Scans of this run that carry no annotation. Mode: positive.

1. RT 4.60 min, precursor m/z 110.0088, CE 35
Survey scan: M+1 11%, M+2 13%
m/z 66.085=100, 69.069=13, 82.115=40.

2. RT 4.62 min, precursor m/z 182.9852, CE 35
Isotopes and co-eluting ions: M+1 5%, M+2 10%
m/z 139.152=3, 142.010=100.

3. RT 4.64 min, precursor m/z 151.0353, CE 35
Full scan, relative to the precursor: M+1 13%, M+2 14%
m/z 110.097=100, 111.088=5, 127.903=5.

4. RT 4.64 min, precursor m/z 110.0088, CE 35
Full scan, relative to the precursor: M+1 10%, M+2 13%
m/z 70.084=34, 91.029=50, 92.989=8, 106.993=100.

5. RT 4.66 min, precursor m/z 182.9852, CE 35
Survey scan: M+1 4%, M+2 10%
m/z 139.130=4, 142.016=100.

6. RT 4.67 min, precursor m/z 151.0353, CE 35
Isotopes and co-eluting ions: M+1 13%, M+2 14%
m/z 110.068=100, 111.063=4, 128.031=4.

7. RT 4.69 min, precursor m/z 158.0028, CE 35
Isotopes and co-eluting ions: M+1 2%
m/z 107.062=29, 117.031=100.

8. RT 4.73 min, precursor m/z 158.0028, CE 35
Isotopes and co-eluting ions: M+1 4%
m/z 107.043=30, 117.003=100.

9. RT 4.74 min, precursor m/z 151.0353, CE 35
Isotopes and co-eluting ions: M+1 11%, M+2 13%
m/z 110.010=100, 127.946=6, 133.003=6.

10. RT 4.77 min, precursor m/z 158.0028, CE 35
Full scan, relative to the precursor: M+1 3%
m/z 107.050=30, 117.047=100.

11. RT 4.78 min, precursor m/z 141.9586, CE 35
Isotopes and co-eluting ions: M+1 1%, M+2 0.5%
m/z 98.057=100, 114.002=10.

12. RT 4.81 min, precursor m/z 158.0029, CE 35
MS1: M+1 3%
m/z 107.065=26, 114.119=2, 117.061=100.

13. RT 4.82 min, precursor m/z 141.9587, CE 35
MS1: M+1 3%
m/z 98.053=100, 113.974=9.

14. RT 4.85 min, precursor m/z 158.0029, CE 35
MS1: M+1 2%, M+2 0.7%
m/z 107.026=32, 117.070=100.

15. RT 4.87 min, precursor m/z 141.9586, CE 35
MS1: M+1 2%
m/z 98.012=100, 114.042=10.

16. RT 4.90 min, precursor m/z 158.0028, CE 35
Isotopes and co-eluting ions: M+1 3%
m/z 107.040=29, 114.080=2, 117.043=100.

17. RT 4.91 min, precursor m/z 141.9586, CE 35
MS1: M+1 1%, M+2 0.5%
m/z 98.047=100, 114.020=10.

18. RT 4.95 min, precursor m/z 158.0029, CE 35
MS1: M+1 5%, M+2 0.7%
m/z 107.023=31, 117.044=100.

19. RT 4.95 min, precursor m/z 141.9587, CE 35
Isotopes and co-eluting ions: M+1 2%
m/z 98.014=100, 114.021=10.

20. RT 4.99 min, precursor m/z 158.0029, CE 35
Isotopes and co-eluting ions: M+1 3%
m/z 107.020=28, 117.053=100.

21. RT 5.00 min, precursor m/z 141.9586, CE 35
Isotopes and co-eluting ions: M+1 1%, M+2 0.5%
m/z 98.011=100, 114.024=10.

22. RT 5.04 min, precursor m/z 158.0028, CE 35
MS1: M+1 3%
m/z 107.013=30, 117.025=100.

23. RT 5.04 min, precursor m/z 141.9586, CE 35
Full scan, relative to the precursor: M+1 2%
m/z 98.031=100, 114.081=11.

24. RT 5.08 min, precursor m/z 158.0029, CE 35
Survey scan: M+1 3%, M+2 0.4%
m/z 107.030=28, 114.036=2, 116.995=100.

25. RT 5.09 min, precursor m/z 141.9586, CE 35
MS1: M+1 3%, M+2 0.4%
m/z 98.051=100, 113.964=11.

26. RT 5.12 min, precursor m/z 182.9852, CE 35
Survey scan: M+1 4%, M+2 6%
m/z 139.035=4, 141.987=100, 159.971=2.

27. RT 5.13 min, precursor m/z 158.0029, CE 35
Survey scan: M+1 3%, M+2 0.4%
m/z 107.041=28, 117.022=100.

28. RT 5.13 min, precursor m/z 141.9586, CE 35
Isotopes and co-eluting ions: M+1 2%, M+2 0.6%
m/z 98.046=100, 113.987=10.

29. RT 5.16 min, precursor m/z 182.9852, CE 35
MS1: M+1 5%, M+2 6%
m/z 139.127=4, 141.997=100, 159.761=2.

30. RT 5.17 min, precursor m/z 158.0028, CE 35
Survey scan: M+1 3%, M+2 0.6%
m/z 107.121=31, 117.039=100.

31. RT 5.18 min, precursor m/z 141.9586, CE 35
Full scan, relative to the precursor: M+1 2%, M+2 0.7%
m/z 98.050=100, 113.960=10.

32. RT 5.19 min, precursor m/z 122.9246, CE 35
m/z 85.994=2, 88.115=3, 88.937=5, 94.129=13, 96.003=9, 100.953=21, 101.950=62, 106.130=16, 111.086=2, 112.056=2, 114.108=100.

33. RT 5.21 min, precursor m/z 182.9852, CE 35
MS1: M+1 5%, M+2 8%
m/z 139.099=3, 141.989=100.

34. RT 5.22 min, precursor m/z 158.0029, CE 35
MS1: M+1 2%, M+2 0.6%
m/z 107.057=30, 116.995=100.

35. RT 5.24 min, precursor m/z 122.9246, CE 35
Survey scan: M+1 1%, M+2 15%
m/z 87.058=2, 88.123=3, 96.087=5, 98.091=2, 99.029=4, 102.989=10, 106.121=6, 114.128=100.

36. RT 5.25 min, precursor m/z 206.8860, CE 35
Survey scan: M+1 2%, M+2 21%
m/z 122.986=100, 165.083=2.

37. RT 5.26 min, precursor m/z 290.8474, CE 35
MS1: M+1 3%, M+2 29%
m/z 123.036=4, 206.841=100.

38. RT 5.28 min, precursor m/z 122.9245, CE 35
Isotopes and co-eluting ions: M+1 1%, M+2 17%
m/z 96.093=16, 97.984=6, 100.973=11, 104.095=13, 106.119=5, 114.049=100, 116.931=3.

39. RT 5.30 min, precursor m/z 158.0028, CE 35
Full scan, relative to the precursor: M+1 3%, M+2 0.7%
m/z 107.017=29, 117.033=100.

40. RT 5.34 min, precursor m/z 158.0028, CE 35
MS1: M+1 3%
m/z 107.030=27, 112.091=2, 117.048=100.

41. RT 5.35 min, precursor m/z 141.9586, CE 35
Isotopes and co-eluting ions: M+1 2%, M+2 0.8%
m/z 98.024=100, 113.943=10.

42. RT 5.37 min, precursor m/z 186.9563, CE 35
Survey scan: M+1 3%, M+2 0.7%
m/z 97.020=16, 115.023=29, 125.031=23, 129.007=10, 142.169=3, 143.077=21, 145.985=100, 163.921=9.

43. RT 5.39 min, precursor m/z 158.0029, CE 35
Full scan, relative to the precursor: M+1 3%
m/z 107.121=31, 117.016=100.

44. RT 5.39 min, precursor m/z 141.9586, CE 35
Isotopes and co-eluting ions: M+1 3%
m/z 98.064=100, 113.977=10.

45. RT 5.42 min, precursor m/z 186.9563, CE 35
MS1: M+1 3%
m/z 97.091=17, 115.040=29, 124.983=24, 129.001=9, 142.943=24, 145.974=100, 163.863=10.

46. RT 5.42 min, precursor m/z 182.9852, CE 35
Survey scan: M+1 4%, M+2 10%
m/z 139.047=4, 142.019=100, 159.879=2.

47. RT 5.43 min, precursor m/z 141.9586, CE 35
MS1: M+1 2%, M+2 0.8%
m/z 98.048=100, 114.035=11.

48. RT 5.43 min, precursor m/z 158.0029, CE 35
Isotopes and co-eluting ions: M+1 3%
m/z 107.010=32, 117.055=100.

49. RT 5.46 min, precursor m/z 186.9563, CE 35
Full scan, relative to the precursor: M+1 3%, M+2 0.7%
m/z 97.066=17, 115.001=30, 125.016=25, 129.001=9, 143.039=22, 145.996=100, 163.973=9.

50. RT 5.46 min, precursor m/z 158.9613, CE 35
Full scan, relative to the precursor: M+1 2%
m/z 97.008=100, 101.002=3, 107.111=4, 115.014=19, 117.010=15, 118.029=9, 129.043=7.

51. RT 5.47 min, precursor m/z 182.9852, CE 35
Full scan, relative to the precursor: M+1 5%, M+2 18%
m/z 139.095=5, 141.986=100.

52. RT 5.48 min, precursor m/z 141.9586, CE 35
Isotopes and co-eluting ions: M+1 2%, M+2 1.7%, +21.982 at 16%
m/z 98.044=100, 114.023=10.

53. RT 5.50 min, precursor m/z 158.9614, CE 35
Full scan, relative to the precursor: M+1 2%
m/z 97.011=100, 101.066=4, 107.059=6, 115.032=20, 117.037=21, 118.043=8, 129.061=9.

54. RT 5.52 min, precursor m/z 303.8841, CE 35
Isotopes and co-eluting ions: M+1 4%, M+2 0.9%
m/z 262.894=26, 280.743=10, 286.167=100.

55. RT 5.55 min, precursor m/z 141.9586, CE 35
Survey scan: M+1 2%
m/z 98.086=100, 114.006=9.

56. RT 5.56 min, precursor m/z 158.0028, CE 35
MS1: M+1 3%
m/z 107.052=28, 117.040=100.

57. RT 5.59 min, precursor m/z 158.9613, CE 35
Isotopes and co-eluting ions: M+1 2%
m/z 97.045=100, 101.033=3, 107.041=6, 114.997=21, 117.098=19, 118.034=8, 129.011=8, 150.042=2.

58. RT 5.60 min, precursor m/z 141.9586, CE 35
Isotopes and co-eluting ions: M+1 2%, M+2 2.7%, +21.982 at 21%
m/z 98.060=100, 114.066=11.

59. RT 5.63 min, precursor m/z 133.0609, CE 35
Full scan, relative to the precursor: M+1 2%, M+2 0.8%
m/z 87.115=100, 88.086=3, 105.103=2, 116.145=7.

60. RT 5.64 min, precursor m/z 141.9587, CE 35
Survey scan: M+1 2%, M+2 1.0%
m/z 98.024=100, 114.031=10.

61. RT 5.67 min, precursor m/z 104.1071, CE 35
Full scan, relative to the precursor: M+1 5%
m/z 58.169=2, 60.256=100, 83.790=3, 86.224=4, 92.349=4.

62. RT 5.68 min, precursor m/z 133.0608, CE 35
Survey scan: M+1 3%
m/z 74.014=3, 105.113=71, 114.067=10, 115.092=42, 116.074=100, 121.127=7.

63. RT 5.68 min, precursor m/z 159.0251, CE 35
m/z 97.024=100, 101.029=4, 107.138=3, 113.918=7, 115.030=21, 117.038=8, 118.092=10, 132.126=3, 141.057=15, 149.989=74.

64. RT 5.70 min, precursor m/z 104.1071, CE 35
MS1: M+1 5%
m/z 60.212=100, 81.995=15, 82.688=5, 83.781=6, 84.781=3, 90.421=5, 91.326=7, 92.224=6, 94.411=3.

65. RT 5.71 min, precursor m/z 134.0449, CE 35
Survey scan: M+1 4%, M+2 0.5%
m/z 88.132=34, 116.016=100.

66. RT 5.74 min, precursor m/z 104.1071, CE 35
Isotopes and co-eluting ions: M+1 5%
m/z 58.054=5, 60.172=100, 82.951=3, 87.198=2.

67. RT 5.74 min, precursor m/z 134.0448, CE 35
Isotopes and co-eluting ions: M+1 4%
m/z 88.056=34, 116.027=100.

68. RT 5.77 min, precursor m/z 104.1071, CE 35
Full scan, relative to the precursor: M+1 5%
m/z 60.171=100, 83.739=2, 86.244=12, 87.274=24.

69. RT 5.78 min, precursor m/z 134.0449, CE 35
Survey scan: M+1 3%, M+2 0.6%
m/z 88.100=34, 116.036=100.

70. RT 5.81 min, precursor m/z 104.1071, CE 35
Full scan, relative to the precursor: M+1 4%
m/z 60.294=38, 83.576=3, 86.154=44, 87.111=100.

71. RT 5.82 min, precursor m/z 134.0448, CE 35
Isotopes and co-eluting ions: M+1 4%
m/z 88.096=37, 116.036=100.

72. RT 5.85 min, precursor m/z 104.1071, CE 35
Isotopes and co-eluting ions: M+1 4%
m/z 60.221=14, 86.229=50, 87.116=100.

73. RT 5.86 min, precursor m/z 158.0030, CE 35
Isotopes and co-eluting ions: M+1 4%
m/z 106.991=31, 117.033=100.

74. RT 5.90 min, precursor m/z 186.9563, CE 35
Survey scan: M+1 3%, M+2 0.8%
m/z 97.040=16, 115.012=32, 125.063=24, 129.118=8, 142.873=26, 145.964=100, 159.171=5, 163.963=10, 169.041=6.

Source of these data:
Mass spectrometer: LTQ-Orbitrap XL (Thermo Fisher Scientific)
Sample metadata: a blank or control run
Project: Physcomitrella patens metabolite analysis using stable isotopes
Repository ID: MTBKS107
